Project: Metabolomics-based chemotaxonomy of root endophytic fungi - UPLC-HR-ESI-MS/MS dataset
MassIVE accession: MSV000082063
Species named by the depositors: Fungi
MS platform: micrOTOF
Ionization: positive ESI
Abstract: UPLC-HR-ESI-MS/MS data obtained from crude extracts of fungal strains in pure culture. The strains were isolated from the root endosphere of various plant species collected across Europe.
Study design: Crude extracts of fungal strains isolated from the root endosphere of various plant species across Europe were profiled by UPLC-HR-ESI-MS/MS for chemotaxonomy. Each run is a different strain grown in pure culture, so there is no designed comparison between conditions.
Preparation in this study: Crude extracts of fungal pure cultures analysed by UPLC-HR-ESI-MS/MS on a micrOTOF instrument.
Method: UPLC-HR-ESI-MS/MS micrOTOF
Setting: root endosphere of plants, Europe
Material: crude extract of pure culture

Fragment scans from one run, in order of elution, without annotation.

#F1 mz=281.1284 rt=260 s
# abundant
95.0815; 95.0876; 105.0657; 105.0722; 107.0802; 107.0868; 114.0851; 118.9384; 118.9453; 147.0760; 147.0837; 147.0914; 165.0382; 165.0464; 175.0666; 175.0750; 175.0834; 205.0486

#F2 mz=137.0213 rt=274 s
# abundant
125.0973

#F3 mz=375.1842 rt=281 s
# abundant
113.0564; 114.0715; 114.0783; 125.0973; 129.0852; 137.0998; 139.0775; 169.0355; 169.0438; 169.0521; 193.0786; 193.1227; 195.0959; 195.1048; 203.1070; 213.0740; 225.0484; 226.1358

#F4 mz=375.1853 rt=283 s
# abundant
109.0874; 109.0940; 109.1007; 109.1073; 125.0547; 127.1156; 127.1228; 136.1199; 137.1295; 145.0343; 178.1557; 187.0722; 189.0143; 193.0521; 209.0512; 209.0604; 209.0696; 300.0939

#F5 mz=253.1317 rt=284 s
# abundant
95.0815; 95.0876; 95.0938; 104.0591; 105.0266; 105.0331; 107.0802; 107.0868; 107.0934; 108.0815; 108.0881; 110.1046; 113.0564; 113.0631; 137.0626; 148.0480; 157.0201; 201.0666

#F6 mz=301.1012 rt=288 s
# abundant
95.0753; 95.0814; 95.0876; 97.0922; 97.0985; 97.1047; 98.9976; 99.0039; 105.0656; 109.0940; 109.1007; 109.1073; 113.0023; 121.0253; 145.0879; 149.0543; 149.0620; 149.0698

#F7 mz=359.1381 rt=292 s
# abundant
107.0868; 107.0934; 107.0999; 108.0881; 109.0940; 109.1007; 111.0731; 113.0564; 113.0631; 131.0771; 131.0844; 131.0916; 135.0698; 135.0772; 135.0845; 151.1083; 171.0729; 189.1016

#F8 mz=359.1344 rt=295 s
# abundant
97.0547; 97.0609; 97.9955; 119.0700; 119.0769; 119.0838; 119.0908; 120.0004; 135.0772; 145.0955; 145.1032; 159.1118
# less abundant
97.9892; 127.1085; 151.0380; 195.0959; 235.0563; 235.0661

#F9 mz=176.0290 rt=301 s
# abundant
96.0562; 96.0624; 96.0686; 96.0749; 155.8843; 165.0137; 165.0219; 165.0300

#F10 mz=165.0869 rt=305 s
# abundant
104.0590; 107.0474; 128.0626

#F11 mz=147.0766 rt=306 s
# abundant
125.0973

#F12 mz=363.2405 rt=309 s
# abundant
95.0752; 95.0814; 95.0876; 105.0656; 105.0721; 109.0874; 109.0940; 109.1007; 121.0952; 121.1021; 145.0802; 147.1145; 147.1221; 147.1299; 147.1376; 149.1241; 149.1318; 149.1396

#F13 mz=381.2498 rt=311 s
# abundant
121.1021; 381.2551
# less abundant
102.9799; 105.0461; 109.1007; 131.0044; 134.1046; 147.1145; 157.0758; 162.1383; 175.1338; 177.0892; 195.0959; 199.1440; 217.1071; 229.1062; 379.2241

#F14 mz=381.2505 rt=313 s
# abundant
95.0876; 95.0938; 95.1000; 95.1062; 111.0797; 111.0864; 123.1022; 123.1092; 145.0955; 161.0967; 161.1048; 165.0627; 177.0807; 177.0892; 199.0992; 201.0846; 282.3432; 381.2551

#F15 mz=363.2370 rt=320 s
# abundant
107.0408; 107.0474; 107.0802; 109.1007; 109.1073; 123.0529; 130.9971; 142.0895; 144.0798; 144.0875; 148.0325; 162.1544; 194.0328; 207.0999; 207.1090; 207.1182; 271.1550; 271.1655

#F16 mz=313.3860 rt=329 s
# abundant
95.0814; 97.0609; 102.1181; 102.1246; 102.1310; 102.1374; 111.0396; 125.0902; 143.0829; 157.1076; 163.0615; 163.0696; 163.0777; 187.1329; 193.1403; 193.1492; 212.0370; 219.1331

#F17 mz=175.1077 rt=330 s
# abundant
96.0873; 96.0935; 96.0998; 96.1060; 130.0611; 144.0951; 153.0349

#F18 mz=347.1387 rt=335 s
# abundant
97.0734; 97.0797; 107.0671; 107.0736; 116.0950; 123.0388; 123.0458; 123.0529; 123.1163; 129.1140; 138.0831; 138.0905; 138.0980; 138.1055; 155.1082; 181.0837; 197.0791; 229.0869

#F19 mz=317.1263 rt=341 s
# abundant
95.0814; 95.0876; 102.1245; 105.0656; 107.0802; 109.0940; 119.0838; 131.0916; 143.0829; 157.0996; 158.0960; 171.1144; 172.1128; 184.1131; 185.1314; 186.1351; 195.1047; 211.1501

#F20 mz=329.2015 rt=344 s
# abundant
95.0381; 95.0443; 95.0505; 95.0752; 95.0814; 95.0876; 95.0938; 99.0418; 99.0482; 119.0838; 121.0952; 121.1021; 135.1067; 135.1141; 137.0849; 137.0923
# less abundant
135.0329; 135.0993

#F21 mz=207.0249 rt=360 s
# abundant
98.9976; 99.0039; 103.0637; 105.0656; 113.9698; 116.0676; 116.9588; 118.9937; 123.1092; 130.0828; 135.0771; 137.0403; 149.1163; 153.0585

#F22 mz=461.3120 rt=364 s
# abundant
97.0547; 97.0609; 97.0672; 97.0734; 99.0734; 99.0798; 99.0861; 111.0730; 111.0797; 137.0923; 161.1209; 161.1290; 185.1227; 185.1314; 249.1363; 411.6624; 411.6882; 411.7655

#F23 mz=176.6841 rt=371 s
# abundant
95.0505; 95.0567; 95.0629; 103.0573; 107.0539; 115.0504; 119.0422; 123.8361; 125.0973; 132.0532

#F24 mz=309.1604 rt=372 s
# abundant
97.0609; 107.0802; 135.0402; 147.0759; 149.0543; 149.0930; 177.0891
# less abundant
97.0672; 105.0656; 107.0539; 119.0769; 121.0323; 123.0176; 123.0740; 133.0916; 158.0641; 163.0290; 165.0463

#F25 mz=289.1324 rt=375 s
# abundant
105.0656; 107.0802; 119.0769; 121.0253; 121.0602; 131.0771; 149.0930
# less abundant
95.0071; 95.0133; 95.0195; 97.0609; 107.0473; 135.0698; 141.0391; 143.0905; 147.0759; 161.0161; 221.0835

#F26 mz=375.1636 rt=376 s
# abundant
95.0443; 102.1310; 107.0671; 108.0683; 111.0463; 119.0422; 121.1091; 128.9913; 129.0923; 131.0843; 135.0698; 139.0400; 163.0371; 182.0935; 193.0432; 203.0617; 207.0999; 314.1615

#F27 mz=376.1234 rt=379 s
# abundant
97.0547; 97.0609; 97.0672; 97.0734; 104.0590; 109.0940; 109.1006; 113.0563; 123.0810; 133.1062; 136.0680; 136.0754; 137.0923; 137.0997; 154.0500; 239.1636; 239.1734; 241.1616

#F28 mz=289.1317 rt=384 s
# abundant
97.0609; 97.0672; 107.0802; 107.0999; 109.0210; 119.0838; 121.0602; 131.0770; 135.0402; 135.0771; 147.0759; 149.0930; 159.0717; 177.0722; 178.0963; 217.1445

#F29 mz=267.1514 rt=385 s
# abundant
97.0484; 97.0547; 97.0609; 97.0672; 97.0859; 109.0277; 111.0730; 111.0797; 119.0769; 119.0838; 121.0812; 123.0740; 123.0810; 123.0881; 125.0192; 165.0381; 165.0463; 165.0545

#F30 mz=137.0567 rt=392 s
# abundant
125.0973; 125.1541

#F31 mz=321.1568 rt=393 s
# abundant
95.0443; 95.0505; 102.1245; 105.0656; 107.0802; 108.0947; 129.0635; 137.0551; 189.0404
# less abundant
95.0381; 95.0566; 121.0602; 148.0789; 151.0692; 177.0807; 201.0666; 233.1129; 304.9431

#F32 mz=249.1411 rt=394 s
# abundant
95.0752; 95.0814; 123.0458; 137.0402; 137.0477; 137.0551; 137.0625; 137.0700; 172.1211
# less abundant
95.0876; 99.9922; 99.9985; 105.0656; 118.0810; 123.0528; 172.1128; 243.0589; 243.0688

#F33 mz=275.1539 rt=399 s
# abundant
106.0705; 106.0770; 119.0838; 120.0769; 120.0839; 120.0908; 131.0770; 133.0842; 133.0916; 133.0989; 144.0798; 144.0874; 158.1040; 159.1038; 159.1118; 159.1198; 161.0886; 272.2018

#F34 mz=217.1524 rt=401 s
# abundant
97.0609; 102.1310; 103.0508; 133.0989; 147.0759; 158.1040; 158.1918
# less abundant
97.0672; 105.0721; 106.0705; 129.0635; 130.0611; 131.0843; 131.9729; 143.0829; 144.0493; 173.0974; 175.1170

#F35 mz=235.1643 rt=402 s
# abundant
105.0656; 107.0802; 119.0838; 121.1021; 123.0881; 133.0110; 133.0916; 143.0905; 148.0634; 158.0960; 159.1038; 170.1106; 175.1590
# less abundant
113.0563; 155.0448

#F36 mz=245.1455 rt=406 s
# abundant
97.9640; 103.0508; 109.0608; 119.0492; 128.0553; 129.0707; 131.0843; 142.0743; 143.0829; 145.1031; 147.0759; 154.0737; 158.0640; 159.0637; 183.0718; 183.1062; 203.0889; 221.0268

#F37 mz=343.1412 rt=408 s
# abundant
95.0814; 95.0876; 107.0802; 107.0868; 107.0933; 121.0951; 121.1021; 123.0528; 123.0599; 135.0771; 135.0845; 135.0919; 135.0993; 155.0765; 155.0844; 155.0923; 155.1002; 155.1081

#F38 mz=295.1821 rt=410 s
# abundant
107.0736; 107.0802; 107.0868; 107.0933; 113.0563; 113.0631; 131.0770; 131.0843; 135.0402; 149.0853
# less abundant
95.0814; 107.0999; 119.0769; 121.0602; 121.0672; 131.0698; 135.0328; 149.0930

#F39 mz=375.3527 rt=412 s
# abundant
103.0637; 109.0608; 110.0713; 124.0836; 133.0916; 133.0989; 155.0448; 155.0527; 160.0746; 160.0826; 176.1438; 198.1146; 198.1236; 198.1325; 199.0633; 199.0723; 230.0973; 323.1516

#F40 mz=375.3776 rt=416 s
# abundant
107.0802; 109.0476; 119.0769; 119.0838; 119.0907; 119.0977; 121.0532; 127.0225; 133.0549; 133.0622; 151.0302; 151.0380; 159.0637; 159.0717; 159.0797; 187.1676; 199.1081; 213.1574

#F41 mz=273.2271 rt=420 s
# abundant
107.0539; 108.0550; 108.0881; 121.0532; 121.0602; 123.0388; 130.9680; 132.0459; 144.9349; 144.9425; 149.0930; 149.1008; 158.1040; 164.0361; 173.1141; 173.1224; 175.0834; 178.0878

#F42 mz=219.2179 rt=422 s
# abundant
97.9828; 97.9891; 100.9343; 105.0591; 105.0656; 105.0721; 112.9888; 117.1237; 119.0630; 119.0699; 121.0602; 131.0480; 134.0972; 155.0686; 155.0765; 159.0637; 159.0717; 204.0856

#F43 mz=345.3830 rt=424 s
# abundant
107.0802; 121.0672; 132.0824; 135.0771; 139.0325; 149.0310; 153.0899; 176.0764; 177.1145; 183.1062; 199.0723; 206.1048; 231.0038; 231.0907; 243.1678; 265.1129; 279.0976; 327.0565

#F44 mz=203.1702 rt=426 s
# abundant
95.0628; 95.0690; 95.0752; 97.9577; 97.9640; 97.9703; 113.0428; 113.0496; 115.0504; 115.0572; 118.0603; 131.0407; 131.0480; 134.0898; 147.9552; 147.9630; 175.0665; 175.0750

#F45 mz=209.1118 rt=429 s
# abundant
97.0609; 97.0672; 105.0786; 155.8842; 163.0939
# less abundant
97.0546; 97.0734

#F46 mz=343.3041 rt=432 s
# abundant
109.0940; 109.1006; 119.0769; 119.0838; 129.0851; 135.0845; 135.0919; 135.0993; 162.0089; 185.0795; 191.1419; 230.0588; 230.0684; 232.1248; 232.1345; 268.9632; 268.9736; 268.9840

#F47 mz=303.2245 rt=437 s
# abundant
105.0721; 107.0802; 135.1140
# less abundant
95.0814; 95.0876; 95.0938; 110.0246; 117.0687; 119.0838; 123.1162; 140.0828; 145.1108; 147.1221; 149.1240; 161.0886; 165.1197; 179.1318; 220.0930

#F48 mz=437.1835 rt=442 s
# abundant
105.0656; 108.0880; 113.0631; 118.0672; 120.0839; 135.0771; 136.0754; 177.0807; 261.1260; 271.1236; 411.6624; 411.6881; 411.7654
# less abundant
95.0752; 95.0814; 115.0844; 118.0879; 149.0930

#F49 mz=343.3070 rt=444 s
# abundant
97.0546; 97.0609; 97.0672; 113.0563; 127.0368; 127.0440; 131.0770; 131.0843; 131.0916; 177.1314; 181.1093; 181.9993; 182.0078; 192.9814; 192.9902; 199.0723; 199.0812; 228.8658

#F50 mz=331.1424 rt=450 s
# abundant
95.0504; 95.0566; 99.0481; 107.0802; 107.0867; 135.0771; 135.0845; 137.0923; 143.0905; 147.0759; 148.0789; 148.0866; 163.1020; 177.0807; 177.0891; 203.0526; 203.0617; 237.1543

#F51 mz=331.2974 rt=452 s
# abundant
99.0355; 99.0418; 109.0874; 109.0940; 109.1006; 110.0913; 110.0979; 118.0810; 123.0387; 136.0754; 136.0828; 141.0617; 141.0693; 151.1004; 161.1128; 161.1208; 161.1450; 303.0717

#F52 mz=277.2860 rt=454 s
# abundant
99.0292; 99.0355; 99.0418; 99.0481; 105.0656; 107.0473; 107.0802; 109.1006; 121.0602; 122.0685; 135.0623; 177.0722
# less abundant
103.0573; 115.0503; 121.1161; 129.0707; 131.0407; 141.0768

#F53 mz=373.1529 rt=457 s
# abundant
95.0504; 95.0566; 113.0563; 136.0458; 145.0955; 153.1134; 159.0797; 171.1393; 177.0807; 183.0632; 195.1047; 203.0617; 225.1245; 231.0810; 235.1049; 241.0629; 275.0487; 283.0906

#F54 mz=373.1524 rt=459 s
# abundant
107.0867; 268.2346; 268.2450; 268.2554; 268.2658
# less abundant
107.0802; 107.0933; 117.0481; 141.0542; 149.0775; 149.0852; 179.0638; 179.1233; 179.1318; 207.1089; 268.2762; 274.1331; 330.1303

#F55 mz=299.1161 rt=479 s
# abundant
95.0876; 95.0938; 97.0609; 97.0671; 102.0988; 102.1053; 102.1117; 102.1181; 105.0265; 118.0672; 118.0741; 118.0810; 121.0672; 121.0951; 129.0707; 129.0779; 207.0175; 207.0267

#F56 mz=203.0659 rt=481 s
# abundant
105.0656; 107.0802; 115.0503; 118.0396; 123.0458; 125.0973; 133.0769; 155.0844; 174.0177

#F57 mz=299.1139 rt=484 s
# abundant
95.0814; 95.0876; 101.0619; 102.1117; 102.1181; 102.1245; 102.1309; 104.0331; 109.0940; 109.1006; 119.0769; 119.0838; 119.0907; 147.0605; 147.0682; 155.0132; 251.0848; 257.1389

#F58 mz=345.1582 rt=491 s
# abundant
107.0867; 109.0940; 119.0006; 121.1021; 122.0334; 131.0988; 136.0828; 137.0923; 139.1073; 153.1606; 165.0871; 200.1849; 222.0571
# less abundant
147.0374; 177.0722; 205.0758; 231.0423; 291.1074

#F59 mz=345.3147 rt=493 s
# abundant
102.0283; 102.0347; 107.0802; 107.0867; 107.0933; 136.0754; 136.0828; 149.0852; 149.0930; 149.1007; 150.1106; 163.0614; 166.1332; 166.1414; 176.0763; 205.0849; 341.3597; 342.2991

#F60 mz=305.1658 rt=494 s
# abundant
105.0721; 107.0867; 109.0873; 120.0908; 127.0726; 131.0843; 147.0682
# less abundant
95.0442; 119.0838; 133.0915; 135.0845; 137.0923; 143.0753; 147.0451; 148.0788; 151.1082; 177.0806; 203.0617
